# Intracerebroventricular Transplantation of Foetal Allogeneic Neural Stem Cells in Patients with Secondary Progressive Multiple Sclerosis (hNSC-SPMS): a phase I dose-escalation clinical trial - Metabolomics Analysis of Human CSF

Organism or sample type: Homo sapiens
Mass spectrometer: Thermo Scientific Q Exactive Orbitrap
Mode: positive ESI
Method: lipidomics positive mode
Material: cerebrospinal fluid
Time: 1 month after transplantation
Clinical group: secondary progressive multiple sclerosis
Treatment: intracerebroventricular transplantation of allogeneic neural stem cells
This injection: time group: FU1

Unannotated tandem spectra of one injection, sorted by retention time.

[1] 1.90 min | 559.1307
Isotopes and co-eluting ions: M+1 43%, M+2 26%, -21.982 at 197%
> 33 %	559.132
≤ 8 %	91.058 358.071 424.015

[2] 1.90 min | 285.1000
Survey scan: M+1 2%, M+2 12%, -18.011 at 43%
> 33 %	225.043 225.062 227.040
8–33 %	227.021 229.020
≤ 8 %	71.086 207.033 224.065 226.043 229.000 247.012 268.978

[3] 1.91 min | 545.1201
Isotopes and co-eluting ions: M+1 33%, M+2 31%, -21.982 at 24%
> 33 %	139.130 459.395 469.068 485.098 487.080
8–33 %	51.939 237.912

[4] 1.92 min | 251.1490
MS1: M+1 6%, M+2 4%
> 33 %	167.055
8–33 %	149.045 209.102
≤ 8 %	169.034

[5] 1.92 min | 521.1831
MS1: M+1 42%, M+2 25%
> 33 %	59.061
8–33 %	91.058 167.056 299.062 300.063 301.061
≤ 8 %	73.048 136.069 169.052 223.061 225.043 346.975 501.216

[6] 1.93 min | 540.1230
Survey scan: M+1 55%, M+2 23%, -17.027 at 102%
> 33 %	91.058 418.994
8–33 %	73.047 93.055 167.055 223.064 225.042 226.041 286.010 287.005 299.061 356.070 358.066 403.170
≤ 8 %	61.035 74.898

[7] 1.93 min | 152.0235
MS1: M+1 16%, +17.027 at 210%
> 33 %	55.977 75.016

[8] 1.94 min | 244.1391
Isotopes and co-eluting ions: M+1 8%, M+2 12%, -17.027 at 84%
> 33 %	119.019 137.030 142.035 160.046 161.066 179.076
8–33 %	101.009 228.042
≤ 8 %	69.033 143.056 161.041 184.082 202.093 226.061

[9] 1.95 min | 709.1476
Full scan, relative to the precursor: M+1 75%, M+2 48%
> 33 %	57.530 60.209 60.330 111.338 126.433 151.625 236.720 572.519

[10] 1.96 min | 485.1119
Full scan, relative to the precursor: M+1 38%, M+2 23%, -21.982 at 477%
> 33 %	485.113
≤ 8 %	56.016 357.744 443.808

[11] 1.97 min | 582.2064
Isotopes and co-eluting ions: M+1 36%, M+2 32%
> 33 %	54.416 74.281 81.756 100.460 121.120 280.070 432.851

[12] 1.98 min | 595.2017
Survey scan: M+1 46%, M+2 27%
> 33 %	59.061
≤ 8 %	74.959 102.857 431.329 506.113

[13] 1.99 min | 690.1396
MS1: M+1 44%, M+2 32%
> 33 %	91.058 116.904 167.056 196.833 356.030 534.967 642.772
8–33 %	76.105 124.081 135.829 145.899

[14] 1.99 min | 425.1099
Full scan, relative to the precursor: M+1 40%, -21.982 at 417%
> 33 %	425.107
8–33 %	56.542 65.353 69.739 73.500 81.064 166.278

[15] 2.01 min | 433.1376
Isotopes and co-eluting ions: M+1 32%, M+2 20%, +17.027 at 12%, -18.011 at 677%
> 33 %	91.058
8–33 %	73.048 140.818 211.922 344.975 346.974 359.030

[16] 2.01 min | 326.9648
> 33 %	56.214 65.387 68.050 74.689 93.588 140.209 225.043

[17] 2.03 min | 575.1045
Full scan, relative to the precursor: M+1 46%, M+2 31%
> 33 %	82.963 179.172 242.761 366.247

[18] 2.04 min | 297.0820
> 33 %	281.051 283.030
8–33 %	73.048 91.058 225.043 266.999
≤ 8 %	110.106 112.968 134.072 227.022 237.078 256.264 265.021

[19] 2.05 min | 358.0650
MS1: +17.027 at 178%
> 33 %	91.058 191.106 288.008 300.062 358.069
8–33 %	73.048 92.057 93.055 135.080 286.008 287.006 299.062 306.016
≤ 8 %	62.067 106.105 314.851

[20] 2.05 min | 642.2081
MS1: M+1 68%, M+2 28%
> 33 %	57.707 111.775 209.400 377.905 533.038

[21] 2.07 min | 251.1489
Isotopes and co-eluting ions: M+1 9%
> 33 %	167.055
8–33 %	135.080 149.045 209.102
≤ 8 %	56.950 59.050 60.062 169.034 176.037

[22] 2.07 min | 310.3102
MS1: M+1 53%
> 33 %	55.022 63.888 101.134 140.954 153.958 175.116 310.312

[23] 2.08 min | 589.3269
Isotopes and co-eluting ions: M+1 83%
> 33 %	59.061 62.954 68.922 264.287 542.768

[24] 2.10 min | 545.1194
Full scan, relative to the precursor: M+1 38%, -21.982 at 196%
> 33 %	61.892 72.096 160.827 398.967 461.009 508.478 515.514

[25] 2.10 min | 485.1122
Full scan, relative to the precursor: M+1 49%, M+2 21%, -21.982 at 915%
> 33 %	485.112
8–33 %	63.916 102.019 216.227 236.247 289.220

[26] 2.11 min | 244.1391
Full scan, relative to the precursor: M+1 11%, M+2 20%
> 33 %	119.019 137.029 142.035 161.066 179.076
8–33 %	101.009 160.046
≤ 8 %	64.057 77.916 82.965 143.056 161.041 184.082 199.829 203.112 212.157 228.041

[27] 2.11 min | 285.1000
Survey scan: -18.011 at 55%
> 33 %	225.043 227.040
8–33 %	225.062 227.021
≤ 8 %	77.914 79.037 226.045 229.000 229.020 268.978

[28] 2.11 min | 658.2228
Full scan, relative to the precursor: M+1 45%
> 33 %	201.851 244.303 410.269 438.398 613.976 628.922

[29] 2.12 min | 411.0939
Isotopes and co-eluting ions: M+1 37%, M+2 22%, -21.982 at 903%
> 33 %	54.479 55.001 65.180 65.240 68.033 93.294 122.506 135.183 161.742 257.354

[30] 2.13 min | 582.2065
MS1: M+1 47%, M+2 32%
> 33 %	59.090 168.834 296.227 347.681

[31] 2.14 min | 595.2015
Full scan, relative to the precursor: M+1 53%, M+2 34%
> 33 %	59.061

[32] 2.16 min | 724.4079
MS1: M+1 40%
> 33 %	88.113 143.053 316.783
8–33 %	60.933 65.062 110.844 117.012

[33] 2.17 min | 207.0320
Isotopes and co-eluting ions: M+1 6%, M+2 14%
> 33 %	50.893 73.695 77.536 82.840 87.177 92.380 92.720 97.774 104.375 117.989

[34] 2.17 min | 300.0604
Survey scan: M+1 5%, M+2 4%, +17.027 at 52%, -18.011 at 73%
> 33 %	300.062
8–33 %	284.030
≤ 8 %	84.894 130.951 189.224 280.188 282.053 286.029

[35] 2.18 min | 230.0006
> 33 %	62.776 92.161 114.092 230.002

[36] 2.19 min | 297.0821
> 33 %	283.030
8–33 %	91.058 225.042 256.263 266.999 281.051
≤ 8 %	73.048 89.917 234.951 265.020

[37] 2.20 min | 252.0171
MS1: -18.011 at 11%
> 33 %	109.682 121.751 167.055 168.056 229.001

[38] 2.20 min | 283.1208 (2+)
> 33 %	223.063 225.043
8–33 %	227.022
≤ 8 %	285.010 301.059

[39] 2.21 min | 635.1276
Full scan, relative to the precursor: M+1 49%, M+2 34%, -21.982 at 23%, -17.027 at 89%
> 33 %	279.778 635.135
8–33 %	201.860 294.854 451.062 500.049 545.004

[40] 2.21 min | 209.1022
> 33 %	149.023 167.055
8–33 %	135.080 149.044
≤ 8 %	169.035 209.101

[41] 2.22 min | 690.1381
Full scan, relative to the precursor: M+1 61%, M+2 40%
> 33 %	78.922 91.058 167.054 322.364 387.144 460.941 597.825

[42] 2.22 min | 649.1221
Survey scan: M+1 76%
> 33 %	58.508 59.352 63.564 88.049 89.227 89.561 110.352 134.254 164.590 169.332 225.082 522.236

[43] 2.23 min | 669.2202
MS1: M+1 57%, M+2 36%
> 33 %	59.061
≤ 8 %	63.972 75.007 78.933 91.058 95.925 121.912 357.765 379.750 578.138

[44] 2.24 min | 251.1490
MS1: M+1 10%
> 33 %	167.055
8–33 %	135.080 149.045 209.102
≤ 8 %	66.952 70.036 187.832 187.849

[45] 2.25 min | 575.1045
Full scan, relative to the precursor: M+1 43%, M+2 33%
> 33 %	63.905 179.994 230.737 399.049

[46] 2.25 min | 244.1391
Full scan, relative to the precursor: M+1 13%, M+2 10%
> 33 %	119.019 137.029 142.035 161.066 179.076
8–33 %	160.045
≤ 8 %	96.909 101.009 124.024 161.040 166.212 184.082 186.880 202.092 228.040 242.156

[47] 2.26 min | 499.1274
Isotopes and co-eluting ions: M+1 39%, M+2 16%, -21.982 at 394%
> 33 %	499.128
8–33 %	53.208 89.682 113.858 132.159 379.508

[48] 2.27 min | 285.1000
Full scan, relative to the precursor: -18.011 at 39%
> 33 %	225.043 227.040
8–33 %	225.062 227.021
≤ 8 %	229.021

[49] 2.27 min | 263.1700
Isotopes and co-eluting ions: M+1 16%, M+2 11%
> 33 %	119.019 137.029 161.066 179.076
8–33 %	101.009
≤ 8 %	134.095 161.041

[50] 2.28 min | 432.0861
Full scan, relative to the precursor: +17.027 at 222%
> 33 %	73.048 91.058 361.027 362.026
8–33 %	167.055 217.870

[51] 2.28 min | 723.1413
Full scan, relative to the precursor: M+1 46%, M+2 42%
> 33 %	60.999 65.084 470.086 706.031

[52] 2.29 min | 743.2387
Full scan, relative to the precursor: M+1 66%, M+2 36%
> 33 %	59.061
≤ 8 %	76.947 104.926 137.945

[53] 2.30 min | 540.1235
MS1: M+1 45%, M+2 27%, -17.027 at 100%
> 33 %	91.058 418.995
8–33 %	73.048 83.022 92.057 93.055 167.056 223.064 225.043 288.006 296.834 299.061 345.397 358.067 359.029 367.159
≤ 8 %	103.072

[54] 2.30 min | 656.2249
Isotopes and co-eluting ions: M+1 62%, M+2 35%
> 33 %	92.155 150.956 248.142 295.393 310.619 346.452 410.530

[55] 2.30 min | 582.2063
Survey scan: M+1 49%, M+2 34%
> 33 %	50.048 167.057 441.479 457.702 468.921 510.695 551.316

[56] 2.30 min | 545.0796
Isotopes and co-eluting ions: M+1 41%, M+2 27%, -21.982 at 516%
> 33 %	80.062 162.150 322.140 348.952 353.437 393.735 459.407 545.076
8–33 %	67.886

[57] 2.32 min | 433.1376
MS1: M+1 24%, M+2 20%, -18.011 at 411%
> 33 %	91.058
8–33 %	73.048 342.998 344.974 346.975 359.029 362.023 363.022
≤ 8 %	54.973 114.949 127.929

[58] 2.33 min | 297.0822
> 33 %	283.030
8–33 %	91.058 225.043 237.079 256.263 266.999 281.050
≤ 8 %	73.048 131.854 182.121 205.936 227.021

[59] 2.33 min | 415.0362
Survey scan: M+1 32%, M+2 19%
> 33 %	91.058 344.976
8–33 %	73.048 285.009 355.069 415.036
≤ 8 %	93.037 109.068 119.086 326.966 373.081

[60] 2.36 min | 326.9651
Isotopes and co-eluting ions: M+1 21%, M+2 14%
> 33 %	67.746 70.284 88.317 98.796 99.507 225.043 287.736
